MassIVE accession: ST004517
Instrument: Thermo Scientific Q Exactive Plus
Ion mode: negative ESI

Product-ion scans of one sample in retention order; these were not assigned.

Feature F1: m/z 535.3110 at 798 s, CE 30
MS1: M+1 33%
VS [>50%]: m/z 535.3096
W [<5%]: m/z 96.9599 96.9650 133.8290 152.1772 308.1602

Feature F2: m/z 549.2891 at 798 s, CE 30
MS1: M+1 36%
VS [>50%]: m/z 549.2896
M [5-20%]: m/z 61.0348
W [<5%]: m/z 61.9883 62.9866 84.9552 96.9597 500.4326

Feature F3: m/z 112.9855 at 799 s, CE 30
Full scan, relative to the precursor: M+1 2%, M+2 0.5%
VS [>50%]: m/z 97.4394
M [5-20%]: m/z 64.3264 93.0613 111.4476

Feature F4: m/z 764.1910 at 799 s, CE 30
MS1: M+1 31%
VS [>50%]: m/z 84.0090
M [5-20%]: m/z 61.9883 559.1160 579.1223
W [<5%]: m/z 188.8012 233.7560 320.9361

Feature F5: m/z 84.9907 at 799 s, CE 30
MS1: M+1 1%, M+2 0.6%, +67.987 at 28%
VS [>50%]: m/z 63.0302

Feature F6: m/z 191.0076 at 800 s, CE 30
VS [>50%]: m/z 102.9486
S [20-50%]: m/z 146.9385
M [5-20%]: m/z 56.9957 58.9588 87.9252
W [<5%]: m/z 61.9883

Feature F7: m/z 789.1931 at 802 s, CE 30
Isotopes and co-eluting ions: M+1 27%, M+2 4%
VS [>50%]: m/z 78.9588 177.8342 534.3568 603.1168 623.1240 725.3212 789.1915

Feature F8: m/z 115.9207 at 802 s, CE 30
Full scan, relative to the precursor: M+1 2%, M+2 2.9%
VS [>50%]: m/z 50.5501 53.0892 53.5523 58.5657 63.4113 67.7068 86.8391 90.0407 109.1028 112.7584

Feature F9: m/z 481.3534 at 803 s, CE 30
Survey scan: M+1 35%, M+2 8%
VS [>50%]: m/z 481.3596
S [20-50%]: m/z 253.2175 256.2365
M [5-20%]: m/z 105.0582 114.0712

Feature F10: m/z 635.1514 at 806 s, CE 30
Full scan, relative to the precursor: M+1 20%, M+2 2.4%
VS [>50%]: m/z 84.0086 276.2979 278.8928 440.7827

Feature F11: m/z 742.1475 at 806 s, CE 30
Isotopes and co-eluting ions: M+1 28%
VS [>50%]: m/z 61.9883

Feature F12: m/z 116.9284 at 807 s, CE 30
VS [>50%]: m/z 97.4417
S [20-50%]: m/z 58.9374 64.7508 81.1485 97.4347 97.9350

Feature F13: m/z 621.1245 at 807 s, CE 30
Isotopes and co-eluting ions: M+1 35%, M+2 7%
VS [>50%]: m/z 69.0263
S [20-50%]: m/z 161.8926 438.3014 465.9775 517.6554 579.1584

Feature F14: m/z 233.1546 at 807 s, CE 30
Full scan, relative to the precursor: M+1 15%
VS [>50%]: m/z 233.1545
W [<5%]: m/z 233.1062 233.1932 233.2030

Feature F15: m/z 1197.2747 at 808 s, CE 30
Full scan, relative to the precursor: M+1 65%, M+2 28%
VS [>50%]: m/z 105.9202 204.1007 231.0012 239.0228 252.7674 392.0739 1185.9612 1186.2539

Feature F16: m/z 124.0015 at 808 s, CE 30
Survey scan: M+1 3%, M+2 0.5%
VS [>50%]: m/z 97.4376
M [5-20%]: m/z 65.6218

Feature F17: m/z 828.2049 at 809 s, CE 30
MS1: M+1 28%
VS [>50%]: m/z 84.0090
M [5-20%]: m/z 623.1215

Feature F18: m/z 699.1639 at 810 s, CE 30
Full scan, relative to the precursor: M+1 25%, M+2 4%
VS [>50%]: m/z 61.9884 68.9030 84.0087
S [20-50%]: m/z 75.9343 82.1114 186.8706 473.8286 504.6596

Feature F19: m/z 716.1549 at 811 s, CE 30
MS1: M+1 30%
VS [>50%]: m/z 61.9883
M [5-20%]: m/z 255.2328 256.2379 280.2866 482.8257

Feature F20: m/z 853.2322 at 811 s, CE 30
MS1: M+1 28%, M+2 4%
VS [>50%]: m/z 396.1031 687.1331 853.2269
S [20-50%]: m/z 142.9325 165.0264 598.8444

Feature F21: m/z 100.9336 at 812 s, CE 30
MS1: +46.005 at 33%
VS [>50%]: m/z 97.4404
M [5-20%]: m/z 50.3321 50.8357 68.4700 69.1692

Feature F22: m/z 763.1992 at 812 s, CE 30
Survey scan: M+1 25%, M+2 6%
VS [>50%]: m/z 84.0090 98.0840 103.0398 176.0595 222.9583 346.0421

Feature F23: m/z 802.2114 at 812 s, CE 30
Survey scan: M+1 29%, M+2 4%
VS [>50%]: m/z 84.0090
M [5-20%]: m/z 128.0214 223.0526 435.9428
W [<5%]: m/z 155.0852

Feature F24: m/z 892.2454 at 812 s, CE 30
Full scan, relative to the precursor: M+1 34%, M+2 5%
VS [>50%]: m/z 84.0090
M [5-20%]: m/z 162.0410 242.0868 667.1305 687.1404 772.8428 822.0561

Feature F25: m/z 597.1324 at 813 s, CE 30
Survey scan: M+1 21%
VS [>50%]: m/z 68.2388
S [20-50%]: m/z 97.4364 97.4425 135.5989 148.9880 199.5473 199.5657 224.6979 401.2047 529.3458
M [5-20%]: m/z 120.5268

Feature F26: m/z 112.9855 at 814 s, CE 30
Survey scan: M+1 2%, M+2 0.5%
VS [>50%]: m/z 97.4378
M [5-20%]: m/z 65.9793 89.2075

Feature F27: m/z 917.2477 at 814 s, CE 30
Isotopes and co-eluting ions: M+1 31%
VS [>50%]: m/z 917.2522
S [20-50%]: m/z 73.9907 143.8932 433.5275

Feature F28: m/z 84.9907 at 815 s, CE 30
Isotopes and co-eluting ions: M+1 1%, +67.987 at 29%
VS [>50%]: m/z 52.1510 55.1060 66.0998 70.4447

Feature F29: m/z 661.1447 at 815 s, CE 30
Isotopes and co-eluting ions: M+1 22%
VS [>50%]: m/z 661.1461
S [20-50%]: m/z 150.9497 158.9845 403.4245 603.0768

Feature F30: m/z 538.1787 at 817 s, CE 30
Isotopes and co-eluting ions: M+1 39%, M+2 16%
VS [>50%]: m/z 84.0090
S [20-50%]: m/z 435.1524
W [<5%]: m/z 74.0247 222.0662 259.0355 444.1902 471.3513 474.7360

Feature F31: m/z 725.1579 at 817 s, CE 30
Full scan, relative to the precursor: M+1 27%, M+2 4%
VS [>50%]: m/z 725.1515
S [20-50%]: m/z 513.0884
M [5-20%]: m/z 54.0769 64.9424 165.1569 193.9542 225.7786 264.8701 509.2129

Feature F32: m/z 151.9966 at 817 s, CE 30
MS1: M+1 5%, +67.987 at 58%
VS [>50%]: m/z 84.0089 84.9904
S [20-50%]: m/z 70.6104 70.6153

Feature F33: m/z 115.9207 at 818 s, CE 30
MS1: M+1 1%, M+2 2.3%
VS [>50%]: m/z 68.6398 97.4388
S [20-50%]: m/z 54.6067 82.9280 89.3836

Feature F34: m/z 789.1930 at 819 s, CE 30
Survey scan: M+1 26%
VS [>50%]: m/z 789.1940
M [5-20%]: m/z 87.1198 157.1794 449.5317

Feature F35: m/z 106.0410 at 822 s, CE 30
VS [>50%]: m/z 74.4432 75.9501 79.6384 93.1477 97.4436 98.5844

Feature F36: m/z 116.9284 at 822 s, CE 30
VS [>50%]: m/z 60.4732 69.5482

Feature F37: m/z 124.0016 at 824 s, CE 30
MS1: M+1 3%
VS [>50%]: m/z 56.0691 69.5053 69.5083 88.9867 97.4393

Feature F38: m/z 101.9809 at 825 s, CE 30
VS [>50%]: m/z 53.2042 70.8130

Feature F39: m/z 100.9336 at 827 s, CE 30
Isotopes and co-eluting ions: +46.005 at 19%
VS [>50%]: m/z 53.3766 94.4438 95.7617

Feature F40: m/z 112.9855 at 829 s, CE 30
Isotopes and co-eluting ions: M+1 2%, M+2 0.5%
VS [>50%]: m/z 68.4935 97.4382

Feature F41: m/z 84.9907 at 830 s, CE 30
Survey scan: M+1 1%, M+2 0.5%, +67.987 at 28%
VS [>50%]: m/z 60.1119 66.8747 69.3839

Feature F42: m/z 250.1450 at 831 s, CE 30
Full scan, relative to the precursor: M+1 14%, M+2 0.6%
VS [>50%]: m/z 250.1445
W [<5%]: m/z 250.0914 250.1989

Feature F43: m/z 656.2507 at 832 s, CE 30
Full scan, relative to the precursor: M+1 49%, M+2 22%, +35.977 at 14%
VS [>50%]: m/z 656.2499
M [5-20%]: m/z 72.9200
W [<5%]: m/z 72.9156 73.0311 121.0295 246.2664 268.8870 307.8735 573.1675

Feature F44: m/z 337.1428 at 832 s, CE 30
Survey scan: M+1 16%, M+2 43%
VS [>50%]: m/z 60.0116 61.9822 110.0768 116.0018 286.3318

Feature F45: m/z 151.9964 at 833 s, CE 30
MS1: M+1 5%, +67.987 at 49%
VS [>50%]: m/z 70.2565 84.9908
S [20-50%]: m/z 71.7386 76.1084 86.3807 136.6780

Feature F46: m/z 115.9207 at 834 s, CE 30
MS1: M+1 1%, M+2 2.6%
VS [>50%]: m/z 53.6639 56.0824 68.0780 75.1295 88.3799 96.1638 97.4368 107.9594

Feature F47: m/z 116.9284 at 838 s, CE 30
VS [>50%]: m/z 68.3836 97.4416
S [20-50%]: m/z 55.0034 59.6594 97.4363

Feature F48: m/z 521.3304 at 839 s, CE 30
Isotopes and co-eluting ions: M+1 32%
VS [>50%]: m/z 521.3301
W [<5%]: m/z 54.0017 57.9255 57.9282 61.0651 158.0342

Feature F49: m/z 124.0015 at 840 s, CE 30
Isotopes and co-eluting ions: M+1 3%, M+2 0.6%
VS [>50%]: m/z 57.8888 96.9392 101.1322 114.7977

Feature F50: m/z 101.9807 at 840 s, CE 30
VS [>50%]: m/z 50.2919 66.5056

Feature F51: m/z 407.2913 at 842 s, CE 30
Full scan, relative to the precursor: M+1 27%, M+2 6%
VS [>50%]: m/z 84.0090
M [5-20%]: m/z 111.9171 209.7702 232.2536

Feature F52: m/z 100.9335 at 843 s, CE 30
VS [>50%]: m/z 58.2241 75.5852 77.2961 92.3507

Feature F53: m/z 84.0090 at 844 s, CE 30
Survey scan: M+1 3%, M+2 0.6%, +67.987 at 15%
VS [>50%]: m/z 61.9069 62.9816 70.4787 84.0090

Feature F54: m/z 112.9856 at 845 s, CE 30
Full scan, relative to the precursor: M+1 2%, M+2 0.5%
VS [>50%]: m/z 55.4774 65.4738 92.7502

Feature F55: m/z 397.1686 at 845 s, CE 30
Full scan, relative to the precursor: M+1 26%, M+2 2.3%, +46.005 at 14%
VS [>50%]: m/z 397.1681
S [20-50%]: m/z 116.9283
M [5-20%]: m/z 99.9256 115.9204 379.1576
W [<5%]: m/z 100.9335 349.1468 353.1795 367.1570 393.1363

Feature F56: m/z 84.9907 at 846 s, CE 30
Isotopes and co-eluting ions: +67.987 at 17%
VS [>50%]: m/z 69.9915

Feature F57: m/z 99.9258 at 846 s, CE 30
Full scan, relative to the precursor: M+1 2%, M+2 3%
VS [>50%]: m/z 99.9257
W [<5%]: m/z 65.9583 68.7242 68.7281 71.9048 82.7269 93.5666 97.4374

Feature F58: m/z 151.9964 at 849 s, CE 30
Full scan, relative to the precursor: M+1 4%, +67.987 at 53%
VS [>50%]: m/z 84.9906
S [20-50%]: m/z 64.6209 67.1135 70.2556 72.3318 84.0088 111.5260 118.1754 143.1628

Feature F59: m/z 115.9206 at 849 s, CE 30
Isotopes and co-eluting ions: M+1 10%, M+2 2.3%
VS [>50%]: m/z 62.1123 62.4617 70.1083 73.8400 81.5410 96.9423 97.4392 108.9873

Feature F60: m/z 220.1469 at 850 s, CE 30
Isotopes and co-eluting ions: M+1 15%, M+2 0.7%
VS [>50%]: m/z 220.1466
M [5-20%]: m/z 84.9906 205.1229
W [<5%]: m/z 112.9853

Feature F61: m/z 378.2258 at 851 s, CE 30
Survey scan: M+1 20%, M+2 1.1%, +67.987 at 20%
VS [>50%]: m/z 225.2222 311.2203 355.2100
S [20-50%]: m/z 265.2146 309.2042
M [5-20%]: m/z 211.2070 275.1993 293.2087
W [<5%]: m/z 57.0345 83.0113 269.2114 311.1691 312.2218

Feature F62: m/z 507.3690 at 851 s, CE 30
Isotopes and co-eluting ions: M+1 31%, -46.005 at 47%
VS [>50%]: m/z 507.3629
S [20-50%]: m/z 163.0766 461.3638
M [5-20%]: m/z 72.9932 101.0240 155.9808 202.1367 382.1301 463.3799 489.3531

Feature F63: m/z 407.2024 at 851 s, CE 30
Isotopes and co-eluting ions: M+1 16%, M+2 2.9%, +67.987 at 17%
VS [>50%]: m/z 271.2272 339.2151
S [20-50%]: m/z 59.0139
M [5-20%]: m/z 112.9856
W [<5%]: m/z 167.0276 167.8228 225.7596
